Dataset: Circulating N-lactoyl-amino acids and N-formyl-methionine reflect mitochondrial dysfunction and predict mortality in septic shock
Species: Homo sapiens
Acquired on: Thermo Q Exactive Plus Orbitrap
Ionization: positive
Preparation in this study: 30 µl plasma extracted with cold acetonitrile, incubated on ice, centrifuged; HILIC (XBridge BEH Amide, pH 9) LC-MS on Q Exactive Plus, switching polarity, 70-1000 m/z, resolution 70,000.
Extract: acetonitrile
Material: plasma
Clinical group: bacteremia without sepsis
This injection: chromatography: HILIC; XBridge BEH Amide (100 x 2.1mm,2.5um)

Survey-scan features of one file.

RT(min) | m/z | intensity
3.48 | 472.101 | 4.1e6
3.48 | 271.092 | 3.3e6
3.48 | 296.070 | 2.8e6
3.50 | 376.096 | 1.9e6
3.54 | 163.042 | 3.1e6
3.56 | 181.053 | 1.6e7
3.56 | 126.066 | 2.5e6
3.56 | 150.112 | 2.1e6
3.60 | 430.091 | 1.6e7
3.60 | 254.059 | 1.0e7
3.60 | 447.118 | 3.2e6
3.60 | 112.051 | 3.1e6
3.60 | 101.060 | 1.6e6
3.66 | 547.304 | 2.7e6
3.66 | 414.300 | 2.5e6
3.66 | 243.134 | 2.3e6
3.66 | 297.144 | 1.9e6
3.68 | 338.050 | 2.6e6
3.68 | 280.154 | 1.7e6
3.70 | 265.118 | 1.2e8
3.70 | 130.050 | 1.5e7
3.70 | 713.066 | 3.6e6
3.70 | 248.092 | 3.4e6
3.70 | 84.044 | 3.1e6
3.70 | 170.045 | 3.0e6
3.70 | 711.069 | 2.9e6
3.70 | 247.108 | 2.1e6
3.70 | 340.047 | 2.1e6
3.70 | 536.133 | 2.1e6
3.70 | 129.066 | 2.0e6
3.70 | 717.060 | 1.7e6
3.70 | 709.072 | 1.5e6
3.70 | 147.076 | 1.5e6
3.72 | 304.212 | 4.3e6
3.72 | 456.331 | 1.5e6
3.74 | 313.085 | 3.1e6
3.76 | 169.061 | 1.9e7
3.78 | 466.316 | 4.6e6
3.78 | 130.061 | 4.6e6
3.78 | 430.295 | 1.7e6
3.78 | 448.305 | 1.7e6
3.78 | 258.081 | 1.6e6
3.80 | 255.226 | 3.4e7
3.80 | 522.154 | 8.4e6
3.80 | 121.028 | 7.2e6
3.80 | 357.075 | 4.1e6
3.80 | 296.070 | 4.0e6
3.80 | 364.196 | 2.6e6
3.80 | 196.060 | 2.4e6
3.80 | 271.092 | 2.1e6
3.80 | 175.071 | 1.9e6
3.80 | 268.075 | 1.5e6
3.82 | 538.149 | 5.4e6
3.82 | 197.081 | 4.8e6
3.82 | 179.070 | 2.2e6
3.82 | 373.113 | 1.8e6
3.82 | 253.109 | 1.7e6
3.82 | 128.071 | 1.5e6
3.84 | 146.027 | 2.7e6
3.86 | 162.055 | 4.2e6
3.88 | 246.170 | 4.8e6
3.88 | 137.046 | 3.5e6
3.92 | 263.103 | 3.7e6
3.96 | 175.090 | 2.1e6
3.98 | 158.027 | 4.5e6
4.00 | 181.086 | 7.2e6
4.00 | 397.110 | 4.8e6
4.00 | 392.155 | 4.5e6
4.00 | 554.143 | 2.5e6
4.02 | 522.154 | 4.0e7
4.02 | 118.123 | 2.3e6
4.04 | 579.218 | 3.5e6
4.06 | 138.055 | 1.0e7
4.06 | 159.092 | 5.3e6
4.06 | 409.186 | 4.5e6
4.06 | 390.121 | 3.6e6
4.08 | 205.097 | 1.7e8
4.08 | 188.070 | 1.3e8
4.08 | 175.071 | 2.5e7
4.08 | 227.079 | 4.7e6
4.08 | 146.060 | 4.6e6
4.08 | 144.081 | 2.9e6
4.08 | 243.053 | 2.2e6
4.08 | 132.081 | 2.0e6
4.08 | 91.054 | 1.7e6
4.08 | 130.065 | 1.5e6
4.10 | 259.049 | 2.1e7
4.10 | 472.101 | 6.7e6
4.10 | 296.070 | 5.4e6
4.10 | 114.066 | 5.1e6
4.10 | 107.049 | 3.8e6
4.10 | 494.083 | 1.9e6
4.12 | 166.086 | 5.2e8
4.12 | 120.081 | 2.7e8
4.12 | 121.084 | 2.3e7
4.12 | 103.054 | 1.9e7
4.12 | 118.065 | 6.0e6
4.12 | 149.060 | 5.3e6
4.12 | 131.049 | 5.0e6
4.12 | 167.083 | 2.1e6
4.12 | 190.086 | 1.7e6
4.14 | 485.202 | 3.6e6
4.14 | 192.105 | 2.6e6
4.14 | 175.079 | 1.9e6
4.16 | 281.113 | 5.2e7
4.16 | 235.173 | 3.5e7
4.16 | 303.095 | 1.7e7
4.16 | 209.092 | 1.2e7
4.16 | 446.192 | 5.2e6
4.16 | 319.069 | 5.0e6
4.16 | 339.166 | 2.8e6
4.16 | 192.065 | 2.8e6
4.16 | 583.200 | 2.4e6
4.16 | 231.074 | 1.7e6
4.18 | 296.149 | 3.2e7
4.18 | 232.154 | 1.2e7
4.18 | 154.061 | 3.5e6
4.19 | 256.118 | 1.7e7
4.19 | 86.096 | 7.6e6
4.23 | 390.121 | 5.0e6
4.23 | 402.233 | 2.1e6
4.25 | 132.102 | 1.1e8
4.25 | 133.105 | 7.3e6
4.25 | 358.207 | 3.5e6
4.27 | 314.181 | 4.9e6
4.29 | 86.096 | 3.2e7
4.29 | 94.065 | 6.9e6
4.29 | 115.087 | 6.2e6
4.29 | 261.094 | 1.6e6
4.31 | 267.059 | 7.9e6
4.33 | 253.128 | 6.1e6
4.33 | 270.154 | 4.9e6
4.33 | 275.110 | 2.5e6
4.35 | 202.118 | 3.1e7
4.37 | 220.118 | 1.9e7
4.37 | 242.100 | 1.0e7
4.37 | 244.064 | 4.8e6
4.37 | 276.180 | 2.6e6
4.37 | 436.254 | 2.2e6
4.37 | 314.123 | 1.7e6
4.39 | 246.108 | 9.8e6
4.39 | 209.102 | 6.2e6
4.39 | 231.084 | 3.4e6
4.41 | 327.068 | 3.2e6
4.41 | 305.086 | 2.9e6
4.45 | 132.102 | 9.0e7
4.45 | 86.096 | 4.7e7
4.45 | 199.063 | 1.0e7
4.45 | 133.105 | 6.2e6
4.45 | 221.045 | 5.2e6
4.45 | 87.100 | 2.8e6
4.45 | 158.081 | 2.1e6
4.45 | 221.092 | 1.7e6
4.49 | 492.143 | 1.1e7
4.49 | 538.148 | 2.8e6
4.51 | 146.081 | 1.4e7
4.51 | 244.079 | 6.1e6
4.51 | 129.102 | 1.9e6
4.51 | 204.087 | 1.5e6
4.53 | 168.063 | 8.1e6
4.53 | 139.050 | 6.5e6
4.53 | 262.038 | 2.0e6
4.55 | 86.060 | 3.0e7
4.55 | 158.117 | 1.9e6
4.55 | 356.163 | 1.5e6
4.57 | 150.058 | 7.3e7
4.57 | 133.032 | 2.3e7
4.57 | 221.157 | 2.0e7
4.57 | 218.139 | 1.6e7
4.57 | 104.053 | 8.6e6
4.57 | 246.095 | 3.6e6
4.57 | 224.113 | 2.1e6
4.65 | 144.102 | 5.5e8
4.65 | 118.086 | 4.8e8
4.65 | 261.181 | 9.4e7
4.65 | 235.165 | 3.4e7
4.65 | 119.090 | 2.6e7
4.65 | 257.147 | 4.4e6
4.65 | 283.162 | 4.0e6
4.65 | 221.186 | 3.4e6
4.65 | 328.138 | 2.1e6
4.67 | 287.196 | 9.2e7
4.67 | 145.105 | 4.1e7
4.67 | 384.158 | 3.1e7
4.67 | 140.068 | 9.2e6
4.67 | 247.201 | 8.0e6
4.67 | 166.084 | 8.0e6
4.67 | 406.140 | 2.7e6
4.67 | 84.081 | 2.7e6
4.67 | 309.178 | 1.9e6
4.69 | 130.086 | 2.0e7
4.69 | 144.096 | 2.6e6
4.75 | 202.155 | 9.2e6
4.75 | 176.139 | 4.6e6
4.75 | 177.134 | 3.4e6
4.75 | 91.054 | 2.8e6
4.75 | 203.150 | 2.6e6
4.75 | 94.065 | 2.5e6
4.77 | 182.081 | 1.9e8
4.77 | 165.054 | 4.2e7
4.77 | 136.076 | 3.8e7
4.77 | 123.044 | 1.3e7
4.77 | 179.005 | 8.3e6
4.77 | 147.044 | 5.8e6
4.77 | 105.110 | 5.3e6
4.77 | 380.095 | 2.1e6
4.77 | 539.186 | 1.6e6
4.79 | 104.107 | 9.9e7
4.79 | 119.049 | 6.8e6
4.79 | 95.049 | 2.2e6
4.83 | 138.055 | 2.4e8
4.83 | 246.108 | 3.0e6
4.83 | 160.037 | 1.7e6
4.83 | 161.100 | 1.6e6
4.85 | 509.176 | 2.0e7
4.85 | 350.084 | 1.9e7
4.85 | 72.081 | 1.8e7
4.85 | 110.060 | 1.3e7
4.85 | 345.129 | 1.1e7
4.85 | 152.070 | 1.1e7
4.85 | 366.058 | 6.3e6
4.85 | 328.102 | 5.2e6
4.85 | 148.097 | 4.6e6
4.85 | 180.088 | 2.5e6
4.85 | 386.155 | 1.6e6
4.86 | 72.081 | 2.3e7
4.86 | 445.181 | 1.2e7
4.88 | 160.097 | 8.7e7
4.88 | 218.150 | 3.6e6
4.90 | 212.103 | 3.3e6
4.90 | 158.081 | 1.5e6
4.92 | 126.022 | 2.9e7
4.92 | 104.071 | 1.7e7
4.92 | 148.004 | 1.8e6
4.94 | 171.076 | 2.4e7
4.96 | 104.071 | 3.4e7
4.98 | 204.123 | 5.1e8
4.98 | 207.142 | 4.8e7
4.98 | 407.238 | 9.7e6
4.98 | 226.105 | 3.2e6
4.98 | 410.257 | 1.8e6
4.98 | 205.121 | 1.5e6
5.00 | 432.270 | 5.7e6
5.00 | 85.028 | 4.7e6
5.00 | 146.081 | 1.5e6
5.02 | 229.155 | 1.1e8
5.02 | 130.086 | 2.3e7
5.02 | 246.095 | 3.2e6
5.02 | 95.060 | 2.9e6
5.04 | 467.177 | 2.8e6
5.04 | 84.081 | 2.7e6
5.04 | 211.069 | 2.2e6
5.06 | 144.102 | 7.5e6
5.06 | 212.103 | 5.8e6
5.06 | 199.069 | 5.8e6
5.06 | 175.108 | 3.1e6
5.06 | 227.064 | 2.7e6
5.06 | 224.113 | 1.8e6
5.08 | 116.071 | 7.9e8
5.08 | 205.068 | 6.6e7
5.08 | 137.071 | 6.1e7
5.08 | 117.074 | 4.7e7
5.08 | 453.161 | 2.7e7
5.08 | 70.065 | 2.0e7
5.08 | 241.154 | 1.3e7
5.08 | 304.082 | 1.0e7
5.08 | 383.094 | 6.7e6
5.08 | 458.192 | 6.6e6
5.08 | 186.112 | 4.8e6
5.08 | 158.092 | 1.9e6
5.08 | 288.084 | 1.8e6
5.10 | 203.053 | 5.8e7
5.10 | 209.073 | 2.0e7
5.10 | 174.124 | 7.9e6
5.10 | 244.079 | 3.0e6
5.10 | 174.087 | 2.7e6
5.10 | 182.048 | 2.4e6
5.10 | 173.092 | 1.7e6
5.10 | 378.139 | 1.5e6
5.12 | 141.066 | 3.7e7
5.12 | 117.068 | 1.8e6
5.14 | 157.061 | 1.2e7
5.14 | 272.076 | 9.2e6
5.14 | 198.087 | 5.9e6
5.14 | 240.095 | 2.3e6
5.14 | 96.044 | 1.9e6
5.16 | 204.134 | 3.1e7
5.16 | 282.119 | 1.0e7
5.16 | 147.047 | 9.2e6
5.16 | 164.074 | 6.7e6
5.16 | 248.149 | 6.7e6
5.16 | 188.128 | 2.3e6
5.16 | 554.144 | 2.1e6
5.17 | 182.081 | 1.7e7
5.17 | 312.111 | 8.5e6
5.17 | 144.102 | 6.5e6
5.17 | 198.097 | 4.4e6
5.17 | 136.076 | 3.8e6
5.17 | 165.055 | 3.5e6
5.17 | 318.131 | 2.9e6
5.17 | 166.086 | 2.0e6
5.19 | 247.092 | 3.2e7
5.19 | 180.087 | 3.2e6
5.19 | 143.082 | 2.1e6
5.21 | 104.071 | 1.9e7
5.21 | 319.100 | 2.7e6
5.21 | 281.113 | 2.0e6
5.23 | 132.066 | 9.2e6
5.25 | 344.134 | 1.4e7
5.25 | 343.063 | 1.2e7
5.25 | 146.092 | 9.0e6
5.25 | 162.112 | 7.7e6
5.25 | 366.116 | 6.7e6
5.25 | 350.154 | 4.8e6
5.25 | 374.144 | 4.5e6
5.25 | 413.141 | 3.3e6
5.25 | 202.082 | 2.9e6
5.25 | 372.136 | 2.3e6
5.25 | 321.081 | 1.7e6
5.25 | 106.086 | 1.5e6
5.27 | 263.074 | 9.2e6
5.27 | 280.139 | 6.8e6
5.27 | 302.121 | 3.2e6
5.27 | 402.126 | 3.0e6
5.27 | 286.159 | 2.3e6
5.27 | 127.050 | 2.2e6
5.27 | 132.077 | 1.8e6
5.27 | 114.066 | 1.7e6
5.27 | 205.118 | 1.6e6
5.29 | 269.124 | 7.8e6
5.29 | 265.105 | 3.2e6
5.29 | 169.036 | 2.4e6
5.29 | 208.100 | 1.9e6
5.31 | 295.129 | 5.9e6
5.31 | 131.118 | 3.4e6
5.31 | 90.055 | 2.9e6
5.31 | 233.063 | 2.5e6
5.31 | 417.198 | 2.4e6
5.31 | 134.081 | 2.1e6
5.31 | 114.091 | 1.9e6
5.33 | 122.081 | 7.4e6
5.33 | 406.116 | 3.2e6
5.35 | 277.089 | 6.0e6
5.35 | 245.150 | 5.8e6
5.35 | 117.066 | 3.3e6
5.35 | 148.043 | 1.7e6
5.37 | 293.063 | 8.2e6
5.37 | 219.027 | 6.2e6
5.37 | 453.161 | 5.3e6
5.37 | 143.082 | 2.0e6
5.43 | 156.042 | 3.1e6
5.43 | 182.058 | 2.1e6
5.43 | 119.925 | 2.0e6
5.45 | 137.943 | 4.4e6
5.45 | 810.862 | 2.1e6
5.47 | 176.875 | 6.2e7
5.47 | 94.930 | 2.6e7
5.47 | 290.883 | 9.8e6
5.47 | 372.829 | 5.5e6
5.47 | 470.806 | 3.0e6
5.47 | 192.907 | 2.5e6
5.47 | 829.840 | 1.9e6
5.47 | 666.760 | 1.9e6
5.47 | 316.920 | 1.8e6
5.47 | 274.852 | 1.7e6
5.47 | 238.913 | 1.6e6
5.47 | 218.943 | 1.6e6
5.49 | 136.940 | 2.3e8
5.49 | 234.917 | 9.8e7
5.49 | 332.894 | 7.7e7
5.49 | 430.871 | 1.2e7
5.49 | 528.848 | 1.1e7
5.49 | 626.824 | 6.6e6
5.49 | 336.890 | 2.3e6
5.49 | 724.801 | 1.6e6
5.51 | 132.066 | 2.2e7
5.51 | 207.977 | 1.1e7
5.51 | 96.928 | 4.0e6
5.51 | 305.954 | 1.7e6
5.53 | 168.977 | 3.6e7
5.53 | 165.967 | 2.5e7
5.53 | 364.930 | 7.9e6
5.53 | 266.954 | 6.4e6
5.53 | 90.055 | 6.3e6
5.53 | 170.975 | 5.7e6
5.53 | 361.920 | 5.4e6
5.53 | 263.944 | 4.2e6
5.53 | 462.907 | 1.8e6
5.53 | 560.884 | 1.8e6
5.55 | 93.065 | 1.1e7
5.57 | 170.032 | 6.4e6
5.57 | 173.051 | 4.4e6
5.57 | 207.988 | 4.1e6
5.57 | 135.096 | 3.8e6
5.57 | 246.004 | 2.7e6
5.57 | 211.007 | 2.7e6
5.58 | 76.076 | 1.1e7
5.58 | 132.077 | 5.8e6
5.58 | 90.055 | 5.1e6
5.58 | 279.051 | 3.1e6
